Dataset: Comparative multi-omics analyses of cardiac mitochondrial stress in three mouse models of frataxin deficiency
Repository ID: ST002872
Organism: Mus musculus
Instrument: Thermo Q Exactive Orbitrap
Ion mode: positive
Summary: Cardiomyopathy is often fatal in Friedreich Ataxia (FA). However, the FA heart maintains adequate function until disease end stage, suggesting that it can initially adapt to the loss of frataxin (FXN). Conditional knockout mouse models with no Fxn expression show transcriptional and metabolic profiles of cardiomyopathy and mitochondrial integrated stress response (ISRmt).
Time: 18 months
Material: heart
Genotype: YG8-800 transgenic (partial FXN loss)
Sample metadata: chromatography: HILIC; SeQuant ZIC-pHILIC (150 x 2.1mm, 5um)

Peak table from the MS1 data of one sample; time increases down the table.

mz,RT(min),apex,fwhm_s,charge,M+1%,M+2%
125.082,18.97,2.1e5,26,-,-,-
125.032,18.97,2.1e5,24,-,-,-
191.093,18.97,2.0e5,22,-,-,-
159.087,18.97,2.0e5,10,-,-,-
149.056,18.97,2.0e5,15,-,-,-
137.071,18.97,2.0e5,26,-,-,-
127.048,18.97,2.0e5,26,-,-,-
188.066,18.97,1.9e5,10,-,-,-
155.042,18.97,1.9e5,21,-,-,-
201.098,18.97,1.9e5,20,-,-,-
210.098,18.97,1.9e5,11,-,-,-
193.108,18.97,1.9e5,25,-,-,-
180.088,18.97,1.9e5,19,-,-,-
184.108,18.97,1.8e5,20,-,-,-
188.103,18.97,1.8e5,14,-,-,-
187.082,18.97,1.8e5,14,-,-,-
284.099,18.97,1.8e5,27,-,-,-
119.045,18.97,1.8e5,17,-,-,-
161.092,18.97,1.8e5,19,-,-,-
177.077,18.97,1.8e5,25,-,-,-
181.108,18.97,1.8e5,25,-,-,-
131.045,18.97,1.7e5,22,-,-,-
116.045,18.97,1.7e5,11,-,-,-
128.118,18.97,1.7e5,16,-,-,-
194.104,18.97,1.7e5,22,-,-,-
178.058,18.97,1.7e5,20,-,-,-
173.092,18.97,1.7e5,22,-,-,-
153.066,18.97,1.7e5,14,-,-,-
162.087,18.97,1.6e5,14,-,-,-
143.093,18.97,1.6e5,15,-,-,-
157.097,18.97,1.6e5,22,-,-,-
163.098,18.97,1.6e5,25,-,-,-
148.072,18.97,1.6e5,20,-,-,-
194.092,18.97,1.6e5,15,-,-,-
194.053,18.97,1.6e5,20,-,-,-
211.083,18.97,1.5e5,17,-,-,-
143.045,18.97,1.5e5,16,-,-,-
166.061,18.97,1.5e5,12,-,-,-
108.055,18.97,1.5e5,24,-,-,-
197.053,18.97,1.5e5,11,-,-,-
88.039,18.97,1.5e5,24,-,-,-
141.027,18.97,1.5e5,21,-,-,-
151.061,18.97,1.5e5,22,-,-,-
88.050,18.97,1.5e5,25,-,-,-
202.082,18.97,1.5e5,15,-,-,-
104.034,18.97,1.4e5,16,-,-,-
172.108,18.97,1.4e5,16,-,-,-
225.098,18.97,1.4e5,19,-,-,-
207.088,18.97,1.4e5,24,-,-,-
214.082,18.97,1.4e5,10,-,-,-
185.092,18.97,1.4e5,24,-,-,-
198.098,18.97,1.4e5,19,-,-,-
190.082,18.97,1.4e5,15,-,-,-
100.087,18.97,1.4e5,20,-,-,-
148.087,18.97,1.3e5,22,-,-,-
182.053,18.97,1.3e5,20,-,-,-
206.103,18.97,1.3e5,20,-,-,-
212.102,18.97,1.3e5,24,-,-,-
215.114,18.97,1.3e5,14,-,-,-
173.103,18.97,1.3e5,15,-,-,-
134.071,18.97,1.3e5,20,-,-,-
72.044,18.97,1.3e5,21,-,-,-
181.083,18.97,1.3e5,27,-,-,-
112.039,18.97,1.3e5,22,-,-,-
176.066,18.97,1.3e5,14,-,-,-
208.069,18.97,1.3e5,10,-,-,-
221.103,18.97,1.2e5,19,-,-,-
187.071,18.97,1.2e5,15,-,-,-
156.990,18.97,1.2e5,26,-,-,-
200.023,18.97,1.2e5,26,-,-,-
145.072,18.97,1.2e5,17,-,-,-
162.112,18.97,1.2e5,21,-,-,-
88.076,18.97,1.2e5,26,-,-,-
216.098,18.97,1.2e5,14,-,-,-
192.088,18.97,1.2e5,21,-,-,-
164.093,18.97,1.2e5,20,-,-,-
163.071,18.97,1.1e5,16,-,-,-
184.045,18.97,1.1e5,26,-,-,-
222.098,18.97,1.1e5,20,-,-,-
189.087,18.97,1.1e5,10,-,-,-
224.114,18.97,1.1e5,20,-,-,-
211.119,18.97,1.1e5,17,-,-,-
212.114,18.97,1.1e5,15,-,-,-
134.045,18.97,1.1e5,16,-,-,-
196.108,18.97,1.1e5,20,-,-,-
120.065,18.97,1.1e5,25,-,-,-
111.092,18.97,1.1e5,17,-,-,-
227.114,18.97,1.1e5,21,-,-,-
173.056,18.97,1.1e5,14,-,-,-
143.056,18.97,1.1e5,17,-,-,-
204.098,18.97,1.1e5,10,-,-,-
239.114,18.97,1.0e5,17,-,-,-
176.093,18.97,1.0e5,25,-,-,-
228.098,18.97,1.0e5,10,-,-,-
241.093,18.97,1.0e5,11,-,-,-
173.067,18.97,1.0e5,11,-,-,-
196.083,18.97,1.0e5,25,-,-,-
135.066,18.97,1.0e5,26,-,-,-
236.114,18.97,1.0e5,22,-,-,-
229.093,18.97,1.0e5,10,-,-,-
205.108,18.97,1.0e5,19,-,-,-
240.109,18.97,1.0e5,19,-,-,-
154.047,18.97,9.9e4,14,-,-,-
111.066,18.97,9.9e4,25,-,-,-
136.051,18.97,9.8e4,24,-,-,-
169.058,18.97,9.6e4,20,-,-,-
221.064,18.97,9.6e4,16,-,-,-
208.119,18.97,9.5e4,25,-,-,-
135.076,18.97,9.5e4,11,-,-,-
201.087,18.97,9.4e4,21,-,-,-
168.113,18.97,9.4e4,20,-,-,-
237.098,18.97,9.4e4,16,-,-,-
169.097,18.97,9.3e4,20,-,-,-
167.081,18.97,9.3e4,26,-,-,-
169.061,18.97,9.2e4,19,-,-,-
235.080,18.97,9.1e4,19,-,-,-
178.109,18.97,9.0e4,26,-,-,-
200.067,18.97,9.0e4,17,-,-,-
175.098,18.97,9.0e4,26,-,-,-
218.103,18.97,9.0e4,20,-,-,-
189.098,18.97,8.9e4,15,-,-,-
236.064,18.97,8.6e4,14,-,-,-
206.053,18.97,8.6e4,14,-,-,-
252.109,18.97,8.6e4,12,-,-,-
86.071,18.97,8.6e4,17,-,-,-
202.994,18.97,8.4e4,20,-,-,-
175.082,18.97,8.4e4,19,-,-,-
96.055,18.97,8.4e4,24,-,-,-
210.087,18.97,8.4e4,25,-,-,-
210.048,18.97,8.3e4,17,-,-,-
228.109,18.97,8.3e4,24,-,-,-
182.067,18.97,8.2e4,26,-,-,-
168.038,18.97,8.2e4,21,-,-,-
198.048,18.97,8.0e4,11,-,-,-
220.069,18.97,7.8e4,22,-,-,-
217.093,18.97,7.6e4,16,-,-,-
134.056,18.97,7.6e4,12,-,-,-
157.108,18.97,7.6e4,20,-,-,-
160.060,18.97,7.6e4,25,-,-,-
92.070,18.97,7.5e4,24,-,-,-
231.108,18.97,7.5e4,10,-,-,-
183.124,18.97,7.4e4,26,-,-,-
165.113,18.97,7.4e4,26,-,-,-
190.058,18.97,7.4e4,22,-,-,-
197.067,18.97,7.3e4,19,-,-,-
167.056,18.97,7.2e4,22,-,-,-
220.119,18.97,7.2e4,21,-,-,-
191.066,18.97,7.1e4,10,-,-,-
226.093,18.97,7.1e4,19,-,-,-
217.069,18.97,7.0e4,26,-,-,-
109.076,18.97,7.0e4,26,-,-,-
151.050,18.97,7.0e4,21,-,-,-
223.083,18.97,7.0e4,24,-,-,-
120.056,18.97,7.0e4,26,-,-,-
149.071,18.97,7.0e4,25,-,-,-
121.061,18.97,6.9e4,15,-,-,-
196.119,18.97,6.9e4,26,-,-,-
193.072,18.97,6.8e4,20,-,-,-
96.044,18.97,6.8e4,25,-,-,-
186.098,18.97,6.8e4,17,-,-,-
135.053,18.97,6.7e4,22,-,-,-
238.093,18.97,6.7e4,19,-,-,-
208.083,18.97,6.7e4,22,-,-,-
133.974,18.97,6.6e4,20,-,-,-
204.088,18.97,6.6e4,25,-,-,-
266.088,18.97,6.6e4,21,-,-,-
166.072,18.97,6.5e4,19,-,-,-
224.064,18.97,6.5e4,24,-,-,-
157.022,18.97,6.4e4,6,-,-,-
190.072,18.97,6.4e4,25,-,-,-
178.072,18.97,6.3e4,26,-,-,-
162.066,18.97,6.2e4,25,-,-,-
160.133,18.97,6.2e4,25,-,-,-
281.099,18.97,6.1e4,26,-,-,-
268.104,18.97,6.1e4,15,-,-,-
255.108,18.97,6.1e4,16,-,-,-
195.048,18.97,6.1e4,23,-,-,-
184.083,18.97,6.1e4,15,-,-,-
205.070,18.97,6.0e4,21,-,-,-
179.053,18.97,6.0e4,24,-,-,-
151.087,18.97,5.9e4,26,-,-,-
191.054,18.97,5.7e4,22,-,-,-
106.050,18.97,5.7e4,22,-,-,-
176.043,18.97,5.7e4,19,-,-,-
176.103,18.97,5.7e4,17,-,-,-
86.024,18.97,5.6e4,24,-,-,-
233.064,18.97,5.6e4,22,-,-,-
282.083,18.97,5.6e4,17,-,-,-
238.130,18.97,5.6e4,21,-,-,-
207.048,18.97,5.6e4,6,-,-,-
264.072,18.97,5.5e4,14,-,-,-
254.124,18.97,5.4e4,21,-,-,-
220.083,18.97,5.4e4,17,-,-,-
222.048,18.97,5.4e4,10,-,-,-
180.038,18.97,5.4e4,22,-,-,-
185.053,18.97,5.4e4,11,-,-,-
186.124,18.97,5.3e4,29,-,-,-
146.045,18.97,5.3e4,16,-,-,-
214.118,18.97,5.3e4,10,-,-,-
247.166,18.97,5.1e4,27,-,-,-
